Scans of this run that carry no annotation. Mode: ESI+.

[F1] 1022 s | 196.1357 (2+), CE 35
# top [> 50 %]
166.6815
# mid [4–15 %]
332.1871
# low [≤ 4 %]
60.0124 142.6802 272.1764 304.2199 333.2831

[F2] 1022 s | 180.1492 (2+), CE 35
# top [> 50 %]
114.0908
# high [15–50 %]
218.1691 246.1985
# mid [4–15 %]
72.1199 115.1792 120.0176 247.2223
# low [≤ 4 %]
219.2744 314.2840

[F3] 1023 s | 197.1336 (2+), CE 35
# top [> 50 %]
167.4186
# mid [4–15 %]
168.1709 334.2604
# low [≤ 4 %]
59.9994 272.2141 305.4122 306.2611 333.2292

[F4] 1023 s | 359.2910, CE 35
# top [> 50 %]
114.1013
# high [15–50 %]
244.1145 314.3135
# mid [4–15 %]
286.2535 300.2221
# low [≤ 4 %]
197.2272 261.1582 302.2117 340.9445 350.1295

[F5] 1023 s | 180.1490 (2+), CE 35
# top [> 50 %]
114.0911
# high [15–50 %]
218.1515 246.2039
# mid [4–15 %]
72.1140 115.1338 119.9812 163.0327 219.1979 247.1867
# low [≤ 4 %]
314.2687

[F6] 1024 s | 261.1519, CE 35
# top [> 50 %]
132.0589
# high [15–50 %]
86.0697 244.1898
# mid [4–15 %]
198.2155 243.0944
# low [≤ 4 %]
130.1300

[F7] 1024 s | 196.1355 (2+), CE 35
# top [> 50 %]
166.6881
# mid [4–15 %]
332.2317
# low [≤ 4 %]
60.0156 272.2646 304.2346

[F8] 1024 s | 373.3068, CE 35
# top [> 50 %]
244.1812 314.2719
# mid [4–15 %]
286.2682

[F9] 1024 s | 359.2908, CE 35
# top [> 50 %]
114.1164
# high [15–50 %]
244.1811 314.2763
# mid [4–15 %]
286.2841 300.2531
# low [≤ 4 %]
216.1353 218.1599 261.1399 341.0172 349.8112

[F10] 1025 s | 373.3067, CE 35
# top [> 50 %]
244.1962 314.2338
# high [15–50 %]
315.3224
# mid [4–15 %]
245.1969 286.2627
# low [≤ 4 %]
216.2079

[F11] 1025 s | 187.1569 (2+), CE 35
# top [> 50 %]
286.2327
# high [15–50 %]
58.0178 59.0008 60.1093 216.1450 287.3182 314.2659
# mid [4–15 %]
157.7306 300.2200 315.2655

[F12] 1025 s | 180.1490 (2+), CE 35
# top [> 50 %]
114.1118
# high [15–50 %]
218.2043 246.1241
# mid [4–15 %]
72.0816 115.0789 120.1451 247.2416
# low [≤ 4 %]
216.1635 219.3238 314.3153

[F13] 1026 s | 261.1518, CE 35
# top [> 50 %]
132.0639
# high [15–50 %]
86.0744 244.2438
# mid [4–15 %]
198.1273 243.0787
# low [≤ 4 %]
130.0513 142.0125 215.0751

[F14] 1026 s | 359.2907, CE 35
# top [> 50 %]
114.0883
# high [15–50 %]
244.2992 314.2950
# mid [4–15 %]
286.2175 300.2908
# low [≤ 4 %]
261.0622 296.2371 302.2649 341.1409 349.8708

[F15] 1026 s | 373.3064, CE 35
# top [> 50 %]
244.2253 314.2812
# high [15–50 %]
315.2627
# mid [4–15 %]
245.1806 286.2757
# low [≤ 4 %]
187.1954 216.2602 287.3055

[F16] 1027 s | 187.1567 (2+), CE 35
# top [> 50 %]
286.2412
# high [15–50 %]
58.0022 59.1248 287.2146 314.2171
# mid [4–15 %]
60.0956 157.6576 216.2430 300.2842 315.3325

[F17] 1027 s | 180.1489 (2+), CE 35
# top [> 50 %]
114.0761
# high [15–50 %]
218.1897 246.2243
# mid [4–15 %]
72.0906 115.1264 120.0802 247.2728
# low [≤ 4 %]
219.3081 286.2735 314.3264

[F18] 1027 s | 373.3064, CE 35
# top [> 50 %]
315.2910
# high [15–50 %]
244.2025 245.1962 314.3159
# mid [4–15 %]
287.3535
# low [≤ 4 %]
286.3303

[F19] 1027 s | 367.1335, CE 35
# top [> 50 %]
349.0511
# high [15–50 %]
321.3773
# mid [4–15 %]
251.1379 265.0866 273.2142 301.2041 312.9920 322.7498 330.8605 358.3534

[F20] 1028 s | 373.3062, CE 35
# top [> 50 %]
244.1806 314.2172
# high [15–50 %]
315.3834
# mid [4–15 %]
245.2091 286.2793
# low [≤ 4 %]
216.2003 287.3357

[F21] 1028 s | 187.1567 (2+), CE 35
# top [> 50 %]
286.1581
# high [15–50 %]
58.0008 59.0059 287.2315 314.2610
# mid [4–15 %]
60.0238 157.6383 216.1503 300.2828 315.2125

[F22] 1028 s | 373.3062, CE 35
# top [> 50 %]
315.2688
# high [15–50 %]
244.2003 245.1572 314.3147
# mid [4–15 %]
286.3227 287.2615

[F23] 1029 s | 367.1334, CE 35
# top [> 50 %]
349.1038
# mid [4–15 %]
262.0507 265.1417 281.0587 320.9951 323.2814 330.8838 337.2174 350.3764 361.7593

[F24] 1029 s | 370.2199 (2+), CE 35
# top [> 50 %]
187.1935
# low [≤ 4 %]
286.2886 314.2688 361.6037

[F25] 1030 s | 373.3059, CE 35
# top [> 50 %]
244.1965 314.2332
# high [15–50 %]
315.2860
# mid [4–15 %]
245.2219 286.2664
# low [≤ 4 %]
216.1549 287.2923

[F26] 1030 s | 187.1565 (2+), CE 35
# top [> 50 %]
286.1815
# high [15–50 %]
58.0085 59.0285 59.9983 287.2519 314.2415
# mid [4–15 %]
157.7486 216.1252 300.4240 315.3241

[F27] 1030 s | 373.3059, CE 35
# top [> 50 %]
315.2731
# high [15–50 %]
244.2146 245.2316
# mid [4–15 %]
287.2633
# low [≤ 4 %]
286.2785

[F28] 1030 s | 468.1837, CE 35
# top [> 50 %]
220.1275
# mid [4–15 %]
202.0797 450.0155
# low [≤ 4 %]
184.1739

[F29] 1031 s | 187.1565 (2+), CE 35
# top [> 50 %]
287.2337 315.3175
# high [15–50 %]
58.0393 59.0037 59.9956 286.1661 314.6037
# mid [4–15 %]
217.2377 288.2761 316.2952

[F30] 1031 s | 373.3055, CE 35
# top [> 50 %]
244.1766 314.2134
# high [15–50 %]
315.2783
# mid [4–15 %]
245.2120 286.2476
# low [≤ 4 %]
216.1979 287.3025

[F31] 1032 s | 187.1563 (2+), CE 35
# top [> 50 %]
286.2072
# high [15–50 %]
58.0274 58.9893 60.0156 287.2195 314.2841
# mid [4–15 %]
157.7325 216.1579 300.2507 315.2751

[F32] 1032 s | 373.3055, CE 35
# top [> 50 %]
315.2741
# high [15–50 %]
244.2312 245.2175
# mid [4–15 %]
287.2977
# low [≤ 4 %]
286.2518

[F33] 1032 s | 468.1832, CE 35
# top [> 50 %]
220.0966
# mid [4–15 %]
202.2071 450.0076
# low [≤ 4 %]
184.1547

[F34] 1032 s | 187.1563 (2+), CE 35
# top [> 50 %]
287.2211
# high [15–50 %]
58.0340 59.0188 59.9894 286.2112 315.3048
# mid [4–15 %]
158.0975 217.2280 288.2598 314.4524

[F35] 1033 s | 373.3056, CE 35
# top [> 50 %]
244.1524 314.2346
# high [15–50 %]
315.2898
# mid [4–15 %]
187.2368 245.1793 286.2312
# low [≤ 4 %]
216.2659 287.2344

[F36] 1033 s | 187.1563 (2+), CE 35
# top [> 50 %]
286.2309
# high [15–50 %]
58.0223 58.9676 287.2450 314.2644
# mid [4–15 %]
60.0207 157.6411 216.1645 300.2847 315.2574

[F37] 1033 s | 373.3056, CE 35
# top [> 50 %]
315.2919
# high [15–50 %]
244.2097 245.2184
# mid [4–15 %]
287.3235
# low [≤ 4 %]
286.2498

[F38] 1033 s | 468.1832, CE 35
# top [> 50 %]
220.1362
# mid [4–15 %]
202.0571 450.0199
# low [≤ 4 %]
184.2297

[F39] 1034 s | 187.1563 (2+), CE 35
# top [> 50 %]
287.2216
# high [15–50 %]
58.0044 58.9993 60.0278 286.2477 315.2945
# mid [4–15 %]
158.1348 217.3000 288.2764 301.1671

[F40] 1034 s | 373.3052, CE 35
# top [> 50 %]
244.1799 314.2883
# high [15–50 %]
315.2887
# mid [4–15 %]
245.2815 286.2973
# low [≤ 4 %]
287.3396

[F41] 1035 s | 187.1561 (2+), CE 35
# top [> 50 %]
286.2207
# high [15–50 %]
57.9819 59.0156 60.0287 216.1798 287.2132 314.3104
# mid [4–15 %]
157.7296 300.2033 315.3098

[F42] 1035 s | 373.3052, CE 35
# top [> 50 %]
315.2527
# high [15–50 %]
244.2548 245.2850
# low [≤ 4 %]
286.2632

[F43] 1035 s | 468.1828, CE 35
# top [> 50 %]
220.1176
# mid [4–15 %]
202.2046 450.0045
# low [≤ 4 %]
184.1759

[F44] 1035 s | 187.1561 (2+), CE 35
# top [> 50 %]
287.2012
# high [15–50 %]
58.0322 59.0239 60.0057 158.1422 286.1838 315.3178
# mid [4–15 %]
288.2827 314.4367 316.2532

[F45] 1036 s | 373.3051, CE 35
# top [> 50 %]
244.1928 314.2724
# high [15–50 %]
315.3091
# mid [4–15 %]
245.2067 286.2654
# low [≤ 4 %]
216.2252 287.2997

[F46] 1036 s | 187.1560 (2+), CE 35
# top [> 50 %]
286.2112
# high [15–50 %]
58.0022 59.0166 216.1255 287.2520 314.2589
# mid [4–15 %]
60.0576 157.7629 300.2725 315.2274

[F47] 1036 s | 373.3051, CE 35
# top [> 50 %]
315.2708
# high [15–50 %]
244.2481 245.2098
# mid [4–15 %]
287.2920
# low [≤ 4 %]
286.2343

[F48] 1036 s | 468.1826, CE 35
# top [> 50 %]
220.1251
# mid [4–15 %]
202.1071 450.0162
# low [≤ 4 %]
184.1721

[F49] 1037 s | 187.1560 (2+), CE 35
# top [> 50 %]
287.1973
# high [15–50 %]
57.9839 59.0806 60.0774 286.2045 315.2950
# mid [4–15 %]
158.0048 217.2465 288.3026 316.2619

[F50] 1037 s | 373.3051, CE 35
# top [> 50 %]
244.2137 314.2057
# high [15–50 %]
315.3165
# mid [4–15 %]
245.1790 286.2562
# low [≤ 4 %]
187.1626

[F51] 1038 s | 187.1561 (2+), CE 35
# top [> 50 %]
286.1994
# high [15–50 %]
58.0280 58.9712 287.2539 314.2975
# mid [4–15 %]
60.1127 157.7368 216.1745 300.2831 315.2505

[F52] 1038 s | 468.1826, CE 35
# top [> 50 %]
220.1353
# mid [4–15 %]
202.0960 449.9691
# low [≤ 4 %]
184.1383

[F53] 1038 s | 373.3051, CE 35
# top [> 50 %]
315.2738
# high [15–50 %]
244.2274 245.2082 314.2404

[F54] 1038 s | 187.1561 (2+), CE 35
# top [> 50 %]
287.2521
# high [15–50 %]
57.9975 58.9786 60.0254 286.2065 315.2467
# mid [4–15 %]
217.1820 301.2775 314.3514 316.1510

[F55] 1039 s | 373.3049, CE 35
# top [> 50 %]
244.2069 314.2672
# high [15–50 %]
315.2674
# mid [4–15 %]
245.1735 286.3419
# low [≤ 4 %]
216.1867 287.3483

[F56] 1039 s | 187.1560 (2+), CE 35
# top [> 50 %]
286.2574
# high [15–50 %]
58.0168 59.0243 287.2719 314.2323
# mid [4–15 %]
60.0279 157.8083 216.2129 272.2524 315.2839

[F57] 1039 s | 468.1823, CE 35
# top [> 50 %]
220.0624
# mid [4–15 %]
202.1394 450.0899
# low [≤ 4 %]
184.0613

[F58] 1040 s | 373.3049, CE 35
# top [> 50 %]
315.2547
# high [15–50 %]
244.2684 245.2001
# mid [4–15 %]
287.3573
# low [≤ 4 %]
286.2430

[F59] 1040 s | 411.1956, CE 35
# top [> 50 %]
393.0461
# high [15–50 %]
375.0545
# mid [4–15 %]
163.0925 331.1300 392.3733
# low [≤ 4 %]
145.1315 253.1404 347.2071 357.1362

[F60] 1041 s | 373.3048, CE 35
# top [> 50 %]
314.2499
# high [15–50 %]
244.2106 315.3032
# mid [4–15 %]
245.2623 286.2624
# low [≤ 4 %]
187.1767 287.3493

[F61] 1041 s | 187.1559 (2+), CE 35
# top [> 50 %]
272.2245 286.2188
# high [15–50 %]
57.9901 59.0045 216.2119 273.2886 287.1960 314.2845
# mid [4–15 %]
146.0323 315.2722

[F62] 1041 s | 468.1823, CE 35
# top [> 50 %]
220.0808
# mid [4–15 %]
202.2241 450.0750
# low [≤ 4 %]
184.0889

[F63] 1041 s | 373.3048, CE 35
# top [> 50 %]
315.2433
# high [15–50 %]
245.2162 314.2601
# mid [4–15 %]
244.1790

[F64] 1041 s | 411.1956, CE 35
# top [> 50 %]
393.0107
# high [15–50 %]
375.0775
# mid [4–15 %]
163.0373 331.2393
# low [≤ 4 %]
253.1229 349.1164 357.1631

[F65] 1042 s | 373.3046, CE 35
# top [> 50 %]
314.2247
# high [15–50 %]
244.1963 315.2365
# mid [4–15 %]
286.2564
# low [≤ 4 %]
245.3075 287.3166

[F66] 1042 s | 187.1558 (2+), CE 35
# top [> 50 %]
272.1938 286.2173
# high [15–50 %]
58.0373 59.0357 146.1219 314.2451
# mid [4–15 %]
60.0106 216.2802 273.2532 287.2998

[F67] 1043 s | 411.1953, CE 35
# top [> 50 %]
392.9407
# high [15–50 %]
375.1167
# mid [4–15 %]
163.0364 331.1805
# low [≤ 4 %]
127.1643 145.1339 253.1288 349.0710 357.0876 402.0139

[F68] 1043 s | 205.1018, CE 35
# top [> 50 %]
188.1097

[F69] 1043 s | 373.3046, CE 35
# top [> 50 %]
315.2643
# mid [4–15 %]
244.2179 245.2310 287.2947
# low [≤ 4 %]
286.3395

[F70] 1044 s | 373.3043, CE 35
# top [> 50 %]
314.2290
# high [15–50 %]
244.1783 315.3460
# mid [4–15 %]
286.2768
# low [≤ 4 %]
245.1769

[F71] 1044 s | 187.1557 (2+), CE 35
# top [> 50 %]
146.1178 272.2345
# high [15–50 %]
58.0193 59.0917 273.3047 286.2239 314.3137
# mid [4–15 %]
144.1501 157.8070 315.3293

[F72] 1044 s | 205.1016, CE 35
# top [> 50 %]
188.2244

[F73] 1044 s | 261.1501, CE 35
# top [> 50 %]
132.0723
# high [15–50 %]
244.1230
# mid [4–15 %]
198.1085 243.0499
# low [≤ 4 %]
130.1362

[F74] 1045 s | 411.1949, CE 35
# top [> 50 %]
392.9354
# high [15–50 %]
375.0922
# mid [4–15 %]
163.0946 331.2459
# low [≤ 4 %]
127.1237 145.0296 253.1358 349.1002 357.3039 401.9545

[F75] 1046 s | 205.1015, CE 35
# top [> 50 %]
188.0800
# mid [4–15 %]
189.0975

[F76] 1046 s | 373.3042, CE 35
# top [> 50 %]
314.2697
# mid [4–15 %]
244.2751
# low [≤ 4 %]
286.2357

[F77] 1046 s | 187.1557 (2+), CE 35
# top [> 50 %]
146.0459 272.2139
# high [15–50 %]
58.9947 273.2143
# mid [4–15 %]
58.0437 144.1871 216.2408 286.2668 314.3095
# low [≤ 4 %]
60.0862

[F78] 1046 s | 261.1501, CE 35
# top [> 50 %]
132.0499
# high [15–50 %]
86.0670 244.1438
# mid [4–15 %]
198.1016 243.0688
# low [≤ 4 %]
130.1588

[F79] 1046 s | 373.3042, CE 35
# top [> 50 %]
315.2999
# high [15–50 %]
314.2520
# mid [4–15 %]
245.2447
# low [≤ 4 %]
244.2391 287.2467

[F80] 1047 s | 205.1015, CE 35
# top [> 50 %]
188.1216
# mid [4–15 %]
189.1630

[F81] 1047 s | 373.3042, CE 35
# top [> 50 %]
314.2342
# mid [4–15 %]
244.2330
# low [≤ 4 %]
286.3255

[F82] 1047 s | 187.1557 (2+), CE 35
# top [> 50 %]
146.0366 272.1857
# high [15–50 %]
273.2581
# mid [4–15 %]
57.9890 59.0372 144.1612 216.2093
# low [≤ 4 %]
170.0635 286.2702 314.3517

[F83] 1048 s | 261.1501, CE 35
# top [> 50 %]
132.0625
# high [15–50 %]
86.0211 244.1241
# mid [4–15 %]
198.1474 243.0660
# low [≤ 4 %]
129.9910 215.1042

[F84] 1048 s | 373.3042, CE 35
# top [> 50 %]
315.2909
# mid [4–15 %]
287.2873
# low [≤ 4 %]
244.2601 245.3057

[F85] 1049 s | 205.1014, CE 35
# top [> 50 %]
188.0651
# mid [4–15 %]
189.0876

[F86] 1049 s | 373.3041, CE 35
# top [> 50 %]
314.2406
# low [≤ 4 %]
244.2645 286.2602

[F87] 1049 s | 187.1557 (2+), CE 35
# top [> 50 %]
146.0477 272.2148
# high [15–50 %]
273.2966
# mid [4–15 %]
58.0303 59.0566 144.0414
# low [≤ 4 %]
170.1371 216.1324 286.3062 302.2421

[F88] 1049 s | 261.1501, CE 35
# top [> 50 %]
132.0407
# high [15–50 %]
86.0333 244.1965
# mid [4–15 %]
198.1685 243.1709
# low [≤ 4 %]
130.0927

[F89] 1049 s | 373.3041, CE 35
# top [> 50 %]
315.2823
# high [15–50 %]
314.4062
# low [≤ 4 %]
245.1841 287.3817

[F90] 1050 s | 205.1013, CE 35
# top [> 50 %]
188.1243
# mid [4–15 %]
189.0897

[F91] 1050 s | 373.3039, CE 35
# top [> 50 %]
314.2604
# low [≤ 4 %]
244.2693 286.2416

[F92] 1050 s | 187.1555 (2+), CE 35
# top [> 50 %]
146.0387 272.1727
# high [15–50 %]
273.2802
# mid [4–15 %]
58.0241 58.9911 144.1763
# low [≤ 4 %]
170.1470 216.2437 286.2571 314.2658

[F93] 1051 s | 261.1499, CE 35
# top [> 50 %]
132.0913
# high [15–50 %]
86.0376 244.1510
# mid [4–15 %]
198.1670 243.2874
# low [≤ 4 %]
130.0922

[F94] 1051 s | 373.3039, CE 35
# top [> 50 %]
315.3011
# low [≤ 4 %]
245.2098 287.2872

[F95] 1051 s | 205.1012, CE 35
# top [> 50 %]
188.0669
# mid [4–15 %]
189.0759

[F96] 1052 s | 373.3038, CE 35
# top [> 50 %]
314.2911
# low [≤ 4 %]
244.2493 286.2702

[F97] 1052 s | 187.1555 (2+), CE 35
# top [> 50 %]
146.0519 272.1753
# high [15–50 %]
273.2314
# mid [4–15 %]
58.0133 58.9858 144.1074
# low [≤ 4 %]
170.0402 216.2427 286.3519 314.2595

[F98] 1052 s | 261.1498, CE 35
# top [> 50 %]
132.0309
# high [15–50 %]
86.1098 244.1508
# mid [4–15 %]
198.0979 243.0759

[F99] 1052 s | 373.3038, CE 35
# top [> 50 %]
315.2838
# low [≤ 4 %]
245.2694

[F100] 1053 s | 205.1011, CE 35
# top [> 50 %]
188.0684
# mid [4–15 %]
189.1770

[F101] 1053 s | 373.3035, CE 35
# top [> 50 %]
314.2804
# low [≤ 4 %]
244.2228 286.2504

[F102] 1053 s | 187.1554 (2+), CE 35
# top [> 50 %]
146.0253 272.2097
# high [15–50 %]
273.1830
# mid [4–15 %]
58.0451 59.0360 144.1762
# low [≤ 4 %]
170.0475 216.1696 286.1913 314.3480

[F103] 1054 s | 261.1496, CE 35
# top [> 50 %]
132.0854
# high [15–50 %]
86.0303 244.1346
# mid [4–15 %]
198.1988 243.1069
# low [≤ 4 %]
130.1221

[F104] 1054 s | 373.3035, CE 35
# top [> 50 %]
315.2858
# low [≤ 4 %]
244.1895 245.2497 287.2737

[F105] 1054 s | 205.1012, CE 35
# top [> 50 %]
188.0690
# mid [4–15 %]
189.0655

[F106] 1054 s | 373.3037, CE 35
# top [> 50 %]
314.2922
# low [≤ 4 %]
244.1502 286.2751

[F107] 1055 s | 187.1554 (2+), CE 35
# top [> 50 %]
146.0703 272.1871
# high [15–50 %]
273.2647
# mid [4–15 %]
57.9802 59.0970 144.1239
# low [≤ 4 %]
170.1365 216.2422 286.2168 314.3573

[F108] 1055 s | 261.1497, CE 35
# top [> 50 %]
132.1306
# high [15–50 %]
86.0551 244.1544
# mid [4–15 %]
198.1776 243.2177
# low [≤ 4 %]
215.0590

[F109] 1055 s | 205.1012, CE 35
# top [> 50 %]
189.0334

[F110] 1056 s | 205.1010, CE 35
# top [> 50 %]
188.0778
# mid [4–15 %]
189.1823

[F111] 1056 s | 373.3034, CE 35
# top [> 50 %]
314.2016
# low [≤ 4 %]
244.2001 286.2665 363.8128

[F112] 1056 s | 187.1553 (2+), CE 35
# top [> 50 %]
146.0807 272.2391
# high [15–50 %]
273.2665
# mid [4–15 %]
58.0043 59.0145 144.0781
# low [≤ 4 %]
170.1455 216.2762 286.1442 314.3106

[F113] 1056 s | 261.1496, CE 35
# top [> 50 %]
132.0651
# high [15–50 %]
86.0266 244.2741
# mid [4–15 %]
198.1753 243.0875
# low [≤ 4 %]
130.1147 215.0437

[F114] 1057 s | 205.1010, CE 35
# top [> 50 %]
189.0736

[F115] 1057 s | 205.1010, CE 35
# top [> 50 %]
188.0532
# mid [4–15 %]
189.1167

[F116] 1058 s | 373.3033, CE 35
# top [> 50 %]
314.2581
# mid [4–15 %]
244.2319 363.7811
# low [≤ 4 %]
286.3188 311.3304 350.7603

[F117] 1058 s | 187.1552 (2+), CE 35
# top [> 50 %]
146.0095 272.2087
# high [15–50 %]
59.0210 273.2964
# mid [4–15 %]
57.9989 144.2233 216.1780 286.2339
# low [≤ 4 %]
60.0689 314.2655

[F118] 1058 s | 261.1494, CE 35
# top [> 50 %]
132.0964
# high [15–50 %]
86.0919 244.1809
# mid [4–15 %]
198.1509 243.1640
# low [≤ 4 %]
130.1083 148.0680 215.1590

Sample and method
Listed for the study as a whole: Physcomitrium patens, blank sample
MS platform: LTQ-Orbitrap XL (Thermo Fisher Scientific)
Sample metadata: strain: Gransden; treatment: 34S treatment; tissue: gametophore; organism: Physcomitrium patens
Title: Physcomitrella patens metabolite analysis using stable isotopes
